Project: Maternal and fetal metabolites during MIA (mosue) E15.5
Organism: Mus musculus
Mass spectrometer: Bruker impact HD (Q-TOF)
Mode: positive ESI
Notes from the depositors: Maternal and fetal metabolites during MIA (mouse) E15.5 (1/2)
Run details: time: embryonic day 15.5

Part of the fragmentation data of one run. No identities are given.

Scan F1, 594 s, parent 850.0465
(807.993 100)
(184.074 44)
(850.052 40)
(782.566 29)
(834.486 24)
(809.008 19)
(146.979 14)
(277.211 12)
(783.564 12)
(478.338 11)
(563.964 11)
(755.440 11)
(267.998 10)
(504.335 10)

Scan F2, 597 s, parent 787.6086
(184.073 100)
(783.571 28)
(784.573 27)
(146.981 10)
(787.602 9)
(785.586 8)
(185.077 8)
(600.504 5)
(725.497 5)

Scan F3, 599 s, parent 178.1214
(178.120 100)
(136.088 13)
(153.931 8)
(158.985 6)

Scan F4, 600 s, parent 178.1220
(178.124 100)
(119.048 15)
(141.090 8)
(160.082 8)
(137.923 7)

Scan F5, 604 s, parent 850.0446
(807.998 100)
(184.073 61)
(850.052 50)
(782.571 32)
(478.339 26)
(723.495 23)
(577.520 22)
(808.998 20)
(834.497 18)
(675.976 17)
(305.979 17)
(277.969 16)
(847.532 15)
(662.608 14)

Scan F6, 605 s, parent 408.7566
(86.095 100)
(354.192 87)
(367.719 85)
(184.071 82)
(321.150 81)
(203.026 63)
(393.332 55)
(160.979 52)
(173.016 47)
(161.988 45)
(193.971 42)
(189.014 40)
(126.001 39)
(155.030 39)

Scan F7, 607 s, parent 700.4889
(184.072 100)
(700.491 86)
(698.448 57)
(698.952 50)
(146.982 41)
(495.442 29)
(517.423 24)
(641.410 21)
(313.276 18)
(563.534 13)
(83.085 13)
(642.414 12)
(697.481 12)
(561.524 11)

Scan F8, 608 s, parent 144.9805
(121.966 100)
(144.978 62)
(85.039 15)
(127.977 8)
(133.973 8)
(94.944 7)
(133.954 6)
(131.961 5)
(126.090 4)

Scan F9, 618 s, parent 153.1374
(153.138 100)
(137.094 10)

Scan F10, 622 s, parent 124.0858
(124.086 100)
(83.060 5)
(102.954 5)
(115.962 5)

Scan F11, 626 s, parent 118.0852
(118.085 100)
(117.065 9)
(118.053 9)
(117.955 7)

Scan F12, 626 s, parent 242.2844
(242.287 100)
(128.086 14)
(145.077 9)
(202.023 8)
(112.140 5)

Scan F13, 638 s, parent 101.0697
(101.070 100)
(90.000 13)
(76.932 11)
(98.008 10)
(88.999 9)

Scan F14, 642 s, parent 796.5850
(655.566 100)
(796.590 66)
(656.568 38)
(184.072 32)
(657.568 21)
(794.491 8)
(124.999 8)
(793.559 8)
(794.602 8)
(267.263 7)
(793.517 6)
(743.449 6)
(792.567 6)
(577.526 6)

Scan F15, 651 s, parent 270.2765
(270.280 100)
(201.042 11)
(253.968 11)
(194.068 10)
(95.044 10)
(237.216 9)
(239.001 9)
(118.043 7)
(230.149 7)
(85.099 7)
(226.247 7)
(268.257 7)
(227.257 6)
(213.094 6)

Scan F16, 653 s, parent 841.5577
(652.538 100)
(653.544 78)
(699.536 61)
(700.540 40)
(841.557 40)
(184.072 31)
(837.547 27)
(838.561 24)
(655.559 17)
(656.564 12)
(651.529 11)
(654.554 11)
(837.613 10)
(838.629 10)

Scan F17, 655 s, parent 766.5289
(623.504 100)
(764.522 52)
(624.507 45)
(184.073 38)
(625.512 10)
(762.597 8)
(763.602 7)
(766.528 6)
(185.076 5)
(313.274 5)
(354.279 5)
(239.236 4)

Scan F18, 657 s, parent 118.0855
(118.085 100)
(94.942 8)

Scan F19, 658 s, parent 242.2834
(242.285 100)
(182.037 7)
(228.817 7)
(186.044 6)
(226.220 6)
(220.170 4)

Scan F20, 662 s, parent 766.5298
(623.502 100)
(184.073 94)
(764.522 47)
(624.508 41)
(763.605 17)
(185.076 14)
(762.596 12)
(625.512 11)
(186.077 6)
(766.531 4)

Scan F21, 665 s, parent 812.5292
(184.073 100)
(810.600 46)
(812.523 44)
(627.537 33)
(809.584 20)
(808.578 17)
(146.981 16)
(671.504 15)
(628.536 13)
(164.008 10)
(625.511 9)
(769.470 9)
(341.307 8)
(675.541 8)

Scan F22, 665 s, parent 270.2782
(270.279 100)
(115.101 18)
(199.032 15)
(246.142 15)
(190.101 12)
(267.252 9)
(231.149 8)
(224.141 7)
(254.240 5)

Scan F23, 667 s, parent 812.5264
(184.072 100)
(810.600 58)
(627.532 37)
(812.518 34)
(675.537 27)
(809.587 23)
(808.581 17)
(628.539 16)
(146.982 9)
(341.306 9)
(769.477 8)
(671.506 8)
(649.515 7)
(676.538 7)

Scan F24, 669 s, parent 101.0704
(101.069 100)
(98.007 36)
(89.001 10)

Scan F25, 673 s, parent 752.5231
(184.073 100)
(752.518 34)
(146.981 13)
(569.450 9)
(185.076 8)
(693.445 7)
(749.529 6)
(364.258 6)
(385.270 5)
(124.998 5)
(697.477 4)

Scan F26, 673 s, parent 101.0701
(101.070 100)
(89.001 9)
(98.006 7)
(76.931 6)

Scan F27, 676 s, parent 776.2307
(184.072 100)
(299.060 100)
(371.097 86)
(355.071 81)
(445.117 46)
(297.089 43)
(223.063 37)
(285.008 37)
(446.122 36)
(772.521 35)
(373.101 35)
(146.980 34)
(356.072 33)
(776.225 31)

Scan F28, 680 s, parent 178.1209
(178.120 100)
(119.050 39)
(96.897 8)
(144.086 8)
(162.075 6)

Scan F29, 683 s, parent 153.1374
(153.137 100)
(111.065 2)

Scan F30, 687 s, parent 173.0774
(173.078 100)
(169.956 16)
(133.927 9)
